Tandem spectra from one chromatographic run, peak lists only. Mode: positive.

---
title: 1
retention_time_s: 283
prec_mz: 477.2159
mzs: [417.159, 335.178, 361.099, 279.115, 271.205, 223.052, 305.035, 215.143, 243.174, 213.164, 477.217, 159.081]
intensities: [100, 60, 49, 40, 28, 23, 19, 16, 5, 5, 5, 4]

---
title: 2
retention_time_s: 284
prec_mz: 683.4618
mzs: [500.446, 624.429, 683.461, 623.316, 622.316, 511.193, 624.453, 623.347, 195.045, 666.439, 624.399, 447.251, 59.062, 489.171, 195.030, 215.143]
intensities: [100, 67, 62, 48, 43, 34, 28, 20, 18, 11, 10, 9, 7, 7, 7, 6]

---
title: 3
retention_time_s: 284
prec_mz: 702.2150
mzs: [702.213, 355.071, 371.100, 644.305, 429.088, 643.288, 341.017, 445.125, 281.053, 223.061, 297.083, 267.003, 445.107, 184.070, 299.068, 207.030, 225.033, 359.036, 667.146, 147.064, 503.312, 463.137, 643.812, 223.076, 149.047, 281.042]
intensities: [100, 54, 51, 38, 34, 33, 23, 19, 15, 11, 10, 9, 8, 4, 4, 4, 3, 3, 3, 3, 3, 3, 3, 3, 2, 2]

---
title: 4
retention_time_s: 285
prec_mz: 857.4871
mzs: [237.083, 195.036, 797.423, 857.497]
intensities: [100, 25, 6, 5]

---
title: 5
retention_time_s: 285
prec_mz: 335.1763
mzs: [243.175, 271.199, 223.060, 221.149, 283.145, 215.163, 271.212, 91.055]
intensities: [100, 56, 51, 38, 29, 25, 21, 8]

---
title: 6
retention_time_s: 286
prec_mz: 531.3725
mzs: [531.378, 270.269, 59.063, 496.401, 237.088, 471.046]
intensities: [100, 14, 12, 11, 5, 5]

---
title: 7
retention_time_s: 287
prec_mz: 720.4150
mzs: [720.416, 100.113, 621.307, 83.087, 565.252, 184.074, 509.188, 718.104]
intensities: [100, 12, 11, 1, 1, 1, 1, 1]

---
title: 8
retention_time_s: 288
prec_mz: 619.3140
mzs: [619.188, 619.452, 619.391, 619.430, 619.163]
intensities: [100, 52, 13, 8, 4]

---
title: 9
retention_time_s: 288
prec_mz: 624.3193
mzs: [624.321, 512.195, 568.255, 511.192, 567.254, 455.127, 456.128, 336.178, 510.192, 224.056, 223.051, 281.120, 280.120, 225.059, 454.125, 337.186, 273.210, 272.207, 279.113, 338.191, 282.132, 216.146, 435.153, 622.329, 399.054, 271.201, 246.999]
intensities: [100, 16, 15, 11, 5, 4, 3, 2, 2, 2, 2, 2, 2, 2, 2, 2, 1, 1, 1, 1, 1, 1, 1, 1, 1, 1, 1]

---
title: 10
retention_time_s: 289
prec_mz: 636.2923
mzs: [621.291, 621.324, 565.254, 576.340, 619.317, 565.264, 511.199]
intensities: [100, 83, 79, 64, 50, 32, 15]

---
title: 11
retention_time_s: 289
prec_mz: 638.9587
mzs: [622.312, 621.309, 509.185, 566.251, 510.189, 565.248, 453.123, 335.178, 279.116, 223.053, 454.128, 271.207, 336.182, 280.119, 272.210, 397.061]
intensities: [100, 59, 48, 36, 35, 31, 18, 13, 13, 12, 11, 9, 8, 5, 5, 4]

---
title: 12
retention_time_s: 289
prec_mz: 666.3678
mzs: [666.368, 621.311, 509.188, 565.241, 453.119]
intensities: [100, 91, 11, 7, 5]

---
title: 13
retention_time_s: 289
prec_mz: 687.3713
mzs: [627.318, 646.304, 645.330, 184.075, 645.287]
intensities: [100, 41, 31, 11, 4]

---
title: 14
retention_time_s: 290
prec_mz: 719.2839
mzs: [719.276, 184.073, 701.552, 659.264]
intensities: [100, 50, 5, 2]

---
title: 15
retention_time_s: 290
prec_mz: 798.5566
mzs: [798.560, 780.556, 184.073, 719.262, 719.286, 700.561, 737.302]
intensities: [100, 40, 22, 3, 2, 2, 2]

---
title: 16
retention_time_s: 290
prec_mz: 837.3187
mzs: [837.322, 643.291, 217.018, 184.073, 719.267]
intensities: [100, 89, 23, 5, 4]

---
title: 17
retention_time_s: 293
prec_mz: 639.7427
mzs: [622.314, 510.190, 566.253, 509.187, 623.321, 454.127, 223.053, 453.123, 336.182, 565.247, 279.116, 335.178, 280.119, 272.210]
intensities: [100, 40, 31, 15, 12, 11, 7, 7, 6, 6, 6, 5, 5, 4]

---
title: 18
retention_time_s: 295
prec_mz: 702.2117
mzs: [702.214, 355.071, 371.102, 429.092, 445.121, 341.019, 184.073, 281.051, 667.178, 223.065, 266.999, 297.084, 643.298, 644.296, 207.034, 519.138, 315.093]
intensities: [100, 62, 58, 41, 40, 28, 23, 19, 14, 13, 12, 10, 9, 5, 5, 3, 3]

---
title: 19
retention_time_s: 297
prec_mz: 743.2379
mzs: [743.239, 59.063, 639.190, 639.164, 184.074, 123.094, 195.037, 640.395]
intensities: [100, 16, 3, 2, 2, 2, 1, 1]

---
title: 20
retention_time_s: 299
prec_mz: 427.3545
mzs: [427.358, 165.090, 410.331, 410.353, 203.105, 163.110, 205.119, 289.213, 189.126, 399.321, 219.141, 191.105, 324.326, 137.100, 149.096, 289.229, 257.179, 175.112, 59.064, 392.325, 322.245, 345.270, 359.288, 179.103, 151.072, 231.141, 97.099, 410.398, 410.429, 399.359, 177.087, 251.171, 357.283]
intensities: [100, 43, 13, 11, 7, 5, 5, 4, 4, 4, 4, 4, 3, 3, 3, 3, 3, 3, 3, 2, 2, 2, 2, 2, 2, 2, 2, 2, 2, 2, 2, 2, 2]

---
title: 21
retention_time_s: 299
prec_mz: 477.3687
mzs: [477.373, 59.062, 335.181, 445.347, 417.143, 417.158, 279.114, 361.103, 416.993, 234.880, 417.184, 271.197, 223.058]
intensities: [100, 75, 12, 11, 10, 9, 7, 6, 4, 4, 4, 4, 3]

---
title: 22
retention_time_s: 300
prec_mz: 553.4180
mzs: [59.062, 493.349, 473.334, 493.393, 536.383, 446.130, 195.030, 390.982, 433.009, 433.029, 477.384, 471.301, 100.110]
intensities: [100, 21, 21, 15, 13, 11, 11, 11, 11, 7, 6, 6, 5]

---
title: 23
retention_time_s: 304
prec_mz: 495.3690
mzs: [419.355, 495.372, 153.056, 125.062, 435.353, 413.287]
intensities: [100, 48, 23, 10, 9, 7]

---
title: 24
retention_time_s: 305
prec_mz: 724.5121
mzs: [724.516, 184.073, 446.399, 100.117, 446.408, 436.745, 683.240, 428.431, 428.408]
intensities: [100, 18, 16, 11, 9, 9, 8, 7, 3]

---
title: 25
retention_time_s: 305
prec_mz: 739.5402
mzs: [739.536, 680.474, 556.468, 680.443, 545.390, 184.073, 253.087, 679.366, 445.397, 556.501, 643.266]
intensities: [100, 21, 11, 10, 3, 3, 2, 1, 1, 1, 1]

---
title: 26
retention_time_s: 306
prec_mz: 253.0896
mzs: [195.036, 116.968, 59.063, 253.090, 134.978]
intensities: [100, 73, 43, 11, 7]

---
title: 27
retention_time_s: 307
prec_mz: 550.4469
mzs: [509.309, 88.077, 356.349, 195.039, 293.086, 520.784, 507.395, 491.330, 490.362, 196.045, 548.853, 533.472, 59.058, 100.112]
intensities: [100, 71, 54, 53, 36, 36, 36, 35, 24, 22, 12, 12, 8, 5]

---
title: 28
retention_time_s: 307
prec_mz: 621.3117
mzs: [621.307, 509.186, 565.244, 561.349, 453.125, 223.052, 335.177, 279.115, 271.204, 215.141, 433.152, 603.032]
intensities: [100, 28, 18, 12, 7, 5, 5, 5, 4, 2, 2, 1]

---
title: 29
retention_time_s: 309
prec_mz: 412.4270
mzs: [293.004, 232.987, 217.018, 218.023, 59.064, 352.042, 395.400, 412.426, 100.115, 218.012, 395.304, 311.017, 354.386, 250.997, 148.896, 395.342, 149.031, 184.076, 69.070, 111.116]
intensities: [100, 85, 62, 52, 50, 49, 46, 46, 42, 27, 27, 19, 15, 12, 9, 8, 7, 5, 5, 4]

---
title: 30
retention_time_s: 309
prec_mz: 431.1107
mzs: [237.083, 195.036, 116.969, 431.113, 134.976, 413.089]
intensities: [100, 75, 23, 17, 6, 5]

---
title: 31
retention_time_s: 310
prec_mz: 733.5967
mzs: [675.544, 184.073, 733.596]
intensities: [100, 35, 10]

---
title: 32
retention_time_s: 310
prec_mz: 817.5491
mzs: [817.561, 688.397, 744.458, 632.331, 219.175, 713.497, 184.074, 503.290, 470.222, 759.571, 800.531, 757.515, 697.528, 526.284, 576.267, 475.269, 163.112, 638.460, 713.473, 670.387, 444.218, 364.190, 179.108, 759.603, 697.499, 759.630, 757.555, 800.469, 346.167, 416.195, 800.503, 195.040, 638.429, 346.185]
intensities: [100, 36, 16, 16, 14, 11, 10, 9, 9, 8, 7, 7, 7, 7, 7, 5, 5, 4, 4, 4, 4, 4, 3, 3, 3, 3, 3, 2, 2, 2, 2, 2, 2, 1]

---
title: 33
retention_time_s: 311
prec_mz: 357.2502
mzs: [357.253, 348.248, 162.949, 340.367, 236.235, 180.959, 222.025, 340.348, 340.324, 136.930, 184.078, 264.268, 79.055, 163.127, 161.136, 59.062, 118.923, 237.013, 56.966, 83.090, 180.948, 67.053]
intensities: [100, 41, 29, 20, 19, 16, 11, 10, 10, 9, 9, 7, 5, 4, 4, 4, 4, 4, 3, 2, 2, 2]

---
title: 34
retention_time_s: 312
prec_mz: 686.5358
mzs: [675.551, 184.074, 638.459, 514.462, 686.541, 676.553, 515.462, 146.981]
intensities: [100, 49, 49, 34, 23, 10, 5, 4]

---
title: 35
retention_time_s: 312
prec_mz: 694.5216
mzs: [694.518, 579.539, 474.465, 492.476, 665.006, 448.786, 664.977, 407.251, 692.279, 280.267, 155.015]
intensities: [100, 59, 11, 10, 5, 5, 5, 3, 3, 3, 2]

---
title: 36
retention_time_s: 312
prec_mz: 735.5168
mzs: [617.175, 677.552, 184.073, 675.240, 676.548, 616.178, 735.521]
intensities: [100, 46, 14, 11, 9, 8, 5]

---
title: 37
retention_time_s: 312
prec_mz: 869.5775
mzs: [675.543, 184.073, 869.578]
intensities: [100, 22, 19]

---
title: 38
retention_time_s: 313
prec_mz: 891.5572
mzs: [697.528, 638.454, 891.570, 514.454]
intensities: [100, 18, 17, 6]

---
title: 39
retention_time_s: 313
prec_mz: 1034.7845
mzs: [697.522, 1034.783, 638.461, 840.571, 974.553, 698.527, 623.525, 644.295]
intensities: [100, 53, 20, 11, 9, 8, 7, 5]

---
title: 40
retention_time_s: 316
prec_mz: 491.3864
mzs: [491.387, 59.063, 195.046, 387.096, 474.267, 100.112]
intensities: [100, 33, 10, 3, 2, 2]

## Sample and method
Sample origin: Homo sapiens
This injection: clinical group: treatment-resistant depression; method: QTOF positive mode; time: about 3 weeks, before tenth ECT; treatment: electroconvulsive therapy; material: blood plasma
Data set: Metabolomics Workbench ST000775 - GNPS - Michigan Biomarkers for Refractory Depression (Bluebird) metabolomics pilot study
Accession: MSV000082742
